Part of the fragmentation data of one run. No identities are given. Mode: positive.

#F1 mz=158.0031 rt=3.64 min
#MZ Abundance
78.9972 11
97.0076 40
106.9919 47
125.0025 100
126.0059 2
128.9506 3
130.0078 2
135.9453 1
146.9613 2
148.0184 2
153.9559 1
158.0029 2

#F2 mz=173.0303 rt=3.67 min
#MZ Abundance
80.9929 1
97.0077 3
99.0033 12
104.0085 2
122.0193 64
123.0231 1
132.0036 23
150.0143 100
151.0181 5
173.0301 2

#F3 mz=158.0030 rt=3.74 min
#MZ Abundance
78.9972 10
97.0076 41
106.9919 46
120.0235 1
125.0025 100
126.0059 2
128.9506 3
130.0079 1
135.9453 2
146.9612 2
148.0184 3
153.9559 1
158.0029 2

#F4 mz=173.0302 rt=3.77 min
#MZ Abundance
80.9928 1
97.0077 3
99.0033 12
104.0086 2
122.0193 61
123.0230 2
132.0036 22
133.0073 1
145.0353 1
150.0143 100
151.0180 5
173.0302 2

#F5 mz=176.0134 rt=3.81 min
#MZ Abundance
78.9972 6
97.0077 24
106.9920 46
125.0026 100
126.0060 1
128.9507 4
130.0080 2
135.9453 2
146.9613 3
148.0185 5
158.0030 24
159.0069 2
166.0291 2
176.0135 14

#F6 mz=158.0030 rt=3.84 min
#MZ Abundance
78.9972 12
97.0076 41
106.9919 48
125.0025 100
126.0059 2
128.9506 3
130.0078 2
135.9453 1
146.9612 2
148.0184 3
153.9559 1
158.0029 2

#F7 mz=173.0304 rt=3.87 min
#MZ Abundance
80.9928 1
97.0077 2
99.0033 11
104.0085 2
122.0192 63
123.0228 2
132.0036 21
145.0354 1
150.0143 100
151.0180 4
173.0304 2

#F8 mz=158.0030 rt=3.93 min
#MZ Abundance
78.9972 11
97.0076 41
106.9919 47
120.0235 1
125.0024 100
126.0058 2
128.9505 3
130.0078 2
135.9452 1
146.9612 2
148.0184 2
153.9557 1
158.0029 2

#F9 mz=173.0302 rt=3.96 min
#MZ Abundance
80.9929 1
97.0076 3
99.0033 12
104.0085 2
122.0193 64
123.0227 2
132.0036 21
145.0352 1
150.0143 100
151.0180 4
173.0300 2

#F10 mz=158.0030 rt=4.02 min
#MZ Abundance
78.9972 11
97.0076 41
106.9919 47
120.0235 1
125.0025 100
126.0058 2
128.9506 3
130.0078 2
135.9453 1
146.9612 2
148.0184 2
158.0029 2

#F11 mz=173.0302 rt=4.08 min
#MZ Abundance
80.9928 1
97.0077 3
99.0033 12
104.0087 2
122.0193 62
123.0229 1
132.0036 21
150.0143 100
151.0179 5
173.0300 2

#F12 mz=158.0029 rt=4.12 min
#MZ Abundance
78.9972 11
97.0076 42
106.9919 48
120.0235 1
125.0024 100
126.0058 2
128.9505 3
130.0078 2
135.9452 1
146.9612 2
148.0184 2
153.9557 1
158.0028 2

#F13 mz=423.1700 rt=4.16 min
#MZ Abundance
215.1073 15
239.1077 23
253.1220 29
313.1069 27
341.1396 28
343.1176 27
359.1117 15
360.1487 23
361.1268 19
388.1441 36
405.1161 27
405.1586 33
407.1317 30
423.1654 100

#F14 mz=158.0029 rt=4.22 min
#MZ Abundance
78.9972 11
97.0077 41
106.9920 47
120.0236 1
125.0025 100
126.0059 2
128.9506 3
130.0078 2
135.9453 1
146.9613 2
148.0184 3
158.0029 2

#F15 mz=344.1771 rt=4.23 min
#MZ Abundance
109.0651 2
125.0597 2
145.1016 4
148.1120 100
149.1160 12
173.0962 3
203.1072 2
235.0938 3
245.1180 5
263.1266 5
281.1009 4
291.1229 4
309.0968 5
309.1321 5

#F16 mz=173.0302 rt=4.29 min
#MZ Abundance
80.9928 1
97.0076 2
99.0033 11
104.0086 2
122.0193 62
123.0230 2
132.0036 21
145.0354 1
150.0142 100
151.0181 4
173.0300 2

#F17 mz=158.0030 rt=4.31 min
#MZ Abundance
78.9972 11
97.0076 42
106.9919 46
120.0236 1
125.0025 100
126.0059 2
128.9506 3
130.0078 2
135.9453 1
146.9612 2
148.0184 2
153.9559 1
158.0029 2

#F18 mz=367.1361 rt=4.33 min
#MZ Abundance
215.1069 38
257.1162 48
259.1331 43
285.1118 34
287.1275 44
303.1221 45
305.1387 45
321.1346 39
322.1337 58
333.1331 58
349.1308 48
350.1260 38
351.1432 51
367.1321 100

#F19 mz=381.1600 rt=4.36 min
#MZ Abundance
271.1323 63
299.1277 97
301.1433 70
317.1391 75
319.1178 67
319.1554 62
345.1339 83
347.1122 85
347.1506 72
363.1458 97
364.1374 100
364.1780 75
365.1234 75
365.1633 63

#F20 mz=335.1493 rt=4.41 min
#MZ Abundance
107.0854 17
119.0859 11
157.1017 21
171.1167 19
225.1273 18
229.1229 18
243.1382 18
271.1346 26
289.1449 18
290.1398 24
317.1398 26
318.1357 21
318.2075 25
335.1512 100

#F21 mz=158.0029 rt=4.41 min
#MZ Abundance
78.9972 11
97.0076 42
106.9919 47
120.0235 1
125.0025 100
126.0058 2
128.9506 2
130.0078 2
135.9452 1
146.9612 2
148.0185 2
158.0029 2

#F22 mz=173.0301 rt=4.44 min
#MZ Abundance
80.9927 1
97.0076 2
99.0033 11
104.0087 2
122.0192 60
123.0231 2
132.0036 21
150.0142 100
151.0179 4
173.0300 2

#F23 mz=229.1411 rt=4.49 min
#MZ Abundance
81.0697 1
91.0543 1
93.0696 1
95.0490 1
107.0492 1
148.0868 1
151.0754 1
183.1017 1
183.1175 1
184.0761 1
198.0553 1
207.0083 1
211.0968 1
229.1413 100

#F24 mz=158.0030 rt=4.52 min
#MZ Abundance
78.9972 11
97.0076 42
106.9919 47
120.0235 1
125.0025 100
126.0059 2
128.9506 3
130.0078 2
135.9452 1
146.9612 2
148.0185 3
158.0029 2

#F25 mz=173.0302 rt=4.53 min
#MZ Abundance
80.9929 1
97.0077 3
99.0033 11
104.0087 2
122.0193 64
123.0231 2
132.0037 22
145.0353 1
150.0144 100
151.0179 5
173.0303 3

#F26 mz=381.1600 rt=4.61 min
#MZ Abundance
157.1013 57
229.1224 61
257.1175 61
271.1331 72
301.1425 64
317.1388 59
319.1544 65
345.1333 69
346.1312 53
347.1116 57
347.1496 100
363.1459 83
364.1394 81
365.1613 59

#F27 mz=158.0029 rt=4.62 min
#MZ Abundance
78.9972 11
97.0076 41
106.9919 47
125.0024 100
126.0059 2
128.9506 3
130.0078 2
135.9452 2
146.9612 2
148.0184 3
158.0029 2

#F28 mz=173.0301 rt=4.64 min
#MZ Abundance
80.9928 1
97.0076 3
99.0033 11
104.0085 2
122.0192 60
123.0229 1
132.0036 21
145.0347 1
150.0142 100
151.0181 4
173.0301 2

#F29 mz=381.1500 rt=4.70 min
#MZ Abundance
171.1169 31
217.1226 29
271.1324 35
299.1276 33
301.1433 44
317.1382 40
319.1547 31
345.1343 37
347.1498 37
363.1463 36
364.1413 38
365.1218 28
365.1613 32
381.1504 100

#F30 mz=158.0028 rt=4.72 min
#MZ Abundance
78.9972 12
97.0076 42
106.9919 48
120.0236 1
125.0024 100
126.0059 2
128.9506 2
130.0078 2
135.9453 1
146.9612 2
148.0184 3
153.9559 1
158.0028 2

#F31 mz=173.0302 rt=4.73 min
#MZ Abundance
80.9928 1
97.0076 2
99.0032 11
104.0085 2
122.0192 63
123.0227 2
132.0035 22
150.0141 100
151.0179 5
173.0300 3

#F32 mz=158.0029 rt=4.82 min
#MZ Abundance
78.9972 10
95.0855 3
97.0076 41
106.9919 46
120.0235 1
125.0024 100
126.0058 2
128.9506 3
130.0078 2
135.9452 1
146.9612 2
148.0184 3
153.9560 1
158.0028 2

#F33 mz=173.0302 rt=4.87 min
#MZ Abundance
80.9928 1
97.0077 3
99.0033 11
104.0085 2
122.0192 63
123.0231 1
132.0036 22
145.0351 1
150.0143 100
151.0179 4
173.0302 3

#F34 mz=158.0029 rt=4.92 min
#MZ Abundance
78.9972 10
97.0076 41
106.9919 46
120.0236 1
125.0025 100
126.0058 2
128.9506 3
130.0078 2
135.9453 1
146.9613 2
148.0185 3
158.0029 2

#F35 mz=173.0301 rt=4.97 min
#MZ Abundance
80.9928 1
97.0077 2
99.0033 11
104.0087 2
122.0193 62
123.0228 1
132.0036 21
145.0353 1
150.0143 100
151.0182 4
173.0302 3

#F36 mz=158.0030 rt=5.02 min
#MZ Abundance
78.9972 10
97.0077 41
106.9920 46
120.0236 1
125.0025 100
126.0059 2
128.9506 2
130.0079 2
135.9454 1
146.9613 2
148.0185 3
158.0030 2

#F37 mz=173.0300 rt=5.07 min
#MZ Abundance
80.9927 1
97.0077 3
99.0033 12
104.0085 2
122.0193 64
123.0231 2
132.0036 22
145.0353 1
150.0143 100
151.0181 5
173.0300 2

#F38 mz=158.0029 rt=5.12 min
#MZ Abundance
78.9972 11
97.0076 42
106.9919 47
120.0235 1
125.0024 100
126.0058 2
128.9505 2
130.0078 2
135.9453 1
146.9612 2
148.0184 3
158.0029 2

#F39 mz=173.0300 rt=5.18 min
#MZ Abundance
80.9927 2
97.0076 2
99.0033 11
104.0085 2
122.0192 64
123.0228 2
132.0036 22
145.0352 1
150.0142 100
151.0180 5
173.0302 3

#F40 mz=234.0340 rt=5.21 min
#MZ Abundance
78.9972 5
84.9598 12
97.0077 26
105.0336 16
183.0235 7
185.0392 6
201.0339 18
210.9509 19
211.0183 43
212.0221 6
228.9622 8
229.0289 100
230.0322 12
234.0340 5

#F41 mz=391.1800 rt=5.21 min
#MZ Abundance
149.0235 100
150.0271 8
167.0341 10
171.1171 1
225.1272 1
309.1470 1
313.1420 1
327.1237 2
327.1597 2
357.1343 1
373.1253 1
373.1654 3
374.1616 3
391.1774 14

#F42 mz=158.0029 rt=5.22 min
#MZ Abundance
78.9972 11
97.0076 42
106.9919 47
120.0235 1
125.0025 100
126.0058 2
128.9506 2
130.0078 2
135.9452 1
146.9613 2
148.0184 3
158.0029 2

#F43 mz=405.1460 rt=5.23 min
#MZ Abundance
81.0701 6
83.0494 7
119.0850 6
123.0805 6
161.0599 6
299.1281 6
341.1377 10
343.1470 6
359.1479 7
361.1626 6
387.1429 7
387.1851 6
388.1844 14
405.1477 100

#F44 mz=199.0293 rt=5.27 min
#MZ Abundance
78.9973 5
97.0077 16
106.9920 50
125.0026 100
128.9508 10
135.9454 3
146.9614 7
148.0185 3
153.9560 2
158.0030 49
158.9611 3
159.0067 3
176.0135 29
176.9818 8

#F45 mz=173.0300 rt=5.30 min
#MZ Abundance
80.9927 1
97.0076 2
99.0033 11
104.0085 2
122.0193 62
123.0230 2
132.0036 22
145.0351 1
150.0143 100
151.0181 4
173.0301 3

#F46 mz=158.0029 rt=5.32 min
#MZ Abundance
78.9972 11
97.0076 42
106.9920 47
120.0237 1
125.0025 100
126.0059 2
128.9506 2
130.0079 2
135.9453 1
146.9613 2
148.0185 3
158.0030 2

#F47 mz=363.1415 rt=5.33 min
#MZ Abundance
89.0598 17
157.1009 16
173.0963 15
255.1378 15
257.1183 16
299.1270 15
299.1627 15
317.1379 17
317.1748 16
345.1324 23
345.1704 21
346.1676 17
347.1503 15
363.1415 100

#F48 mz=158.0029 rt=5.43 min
#MZ Abundance
78.9972 11
97.0076 41
106.9919 47
120.0236 1
125.0025 100
126.0059 2
128.9506 2
130.0079 2
135.9453 1
146.9612 2
148.0184 3
158.0030 2

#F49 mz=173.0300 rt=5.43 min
#MZ Abundance
80.9927 1
97.0076 3
99.0033 11
104.0085 2
122.0193 63
123.0230 2
132.0036 22
133.0073 1
145.0352 1
150.0143 100
151.0180 5
173.0302 3

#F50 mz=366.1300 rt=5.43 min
#MZ Abundance
257.1535 2
285.1483 3
299.1216 25
300.1251 6
303.1223 3
303.1586 4
315.1160 2
325.1011 5
331.1171 3
331.1536 4
343.1124 100
344.1158 27
349.1259 3
349.1652 4

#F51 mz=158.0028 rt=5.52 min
#MZ Abundance
78.9972 10
97.0076 42
106.9919 45
120.0235 1
125.0024 100
126.0058 2
128.9505 2
130.0078 2
135.9453 1
146.9611 2
148.0184 3
158.0028 2

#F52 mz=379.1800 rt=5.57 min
#MZ Abundance
87.0443 25
89.0599 32
273.1486 22
287.1289 28
297.1484 37
299.1271 25
315.1583 34
317.1382 24
345.1323 23
361.1269 35
361.1654 38
362.1636 31
363.1438 25
379.1745 100

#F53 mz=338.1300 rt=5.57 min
#MZ Abundance
173.0960 4
175.1116 4
229.1224 5
231.1371 4
233.1168 4
247.1326 4
275.1280 6
293.1385 5
303.1223 5
303.1586 5
315.1166 100
316.1204 27
321.1336 7
338.1291 5

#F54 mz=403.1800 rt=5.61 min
#MZ Abundance
95.0493 9
105.0702 7
119.0858 8
121.1014 8
131.0857 7
133.1013 8
135.0805 7
145.1015 10
187.1122 10
195.1167 10
211.1119 8
305.1369 8
357.1697 9
403.1794 100

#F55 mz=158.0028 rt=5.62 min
#MZ Abundance
78.9972 11
97.0077 41
106.9920 47
120.0236 1
125.0025 100
126.0059 2
128.9506 2
130.0078 2
135.9453 1
146.9612 2
148.0184 3
158.0029 2

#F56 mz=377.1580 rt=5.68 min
#MZ Abundance
119.0854 9
195.1167 10
267.1386 9
269.1168 10
269.1534 19
285.1483 11
313.1428 24
331.1544 9
341.1384 18
355.0494 17
359.1482 22
360.1857 10
361.1651 17
377.1567 100

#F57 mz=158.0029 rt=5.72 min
#MZ Abundance
78.9972 10
97.0077 41
106.9920 46
120.0236 1
125.0025 100
126.0060 2
128.9506 2
130.0079 2
135.9453 1
146.9613 2
148.0185 3
158.0029 2

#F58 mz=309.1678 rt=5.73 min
#MZ Abundance
155.0708 13
189.0908 5
201.1273 5
203.1071 11
245.1546 5
258.9372 17
263.1273 5
268.9214 16
286.9318 100
291.1228 5
291.1601 8
292.1211 5
292.1550 5
309.1670 67

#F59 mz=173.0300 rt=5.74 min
#MZ Abundance
80.9928 1
97.0078 2
99.0034 12
104.0087 2
122.0193 61
123.0230 2
132.0037 22
145.0355 1
150.0143 100
151.0182 4
173.0300 3

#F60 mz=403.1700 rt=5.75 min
#MZ Abundance
95.0856 61
107.0857 91
121.0649 93
123.0807 66
133.1019 68
145.1011 95
195.1177 59
199.1129 61
213.1292 62
217.1226 61
297.1511 79
325.1808 63
363.1443 100
385.1667 100

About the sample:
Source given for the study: environmental samples
MS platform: Q Exactive
Preparation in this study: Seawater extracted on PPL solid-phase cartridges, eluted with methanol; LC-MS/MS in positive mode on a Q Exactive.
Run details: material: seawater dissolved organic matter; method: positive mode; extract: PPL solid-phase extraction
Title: Marine DOM Hawaii K-Bay Survey
Keywords: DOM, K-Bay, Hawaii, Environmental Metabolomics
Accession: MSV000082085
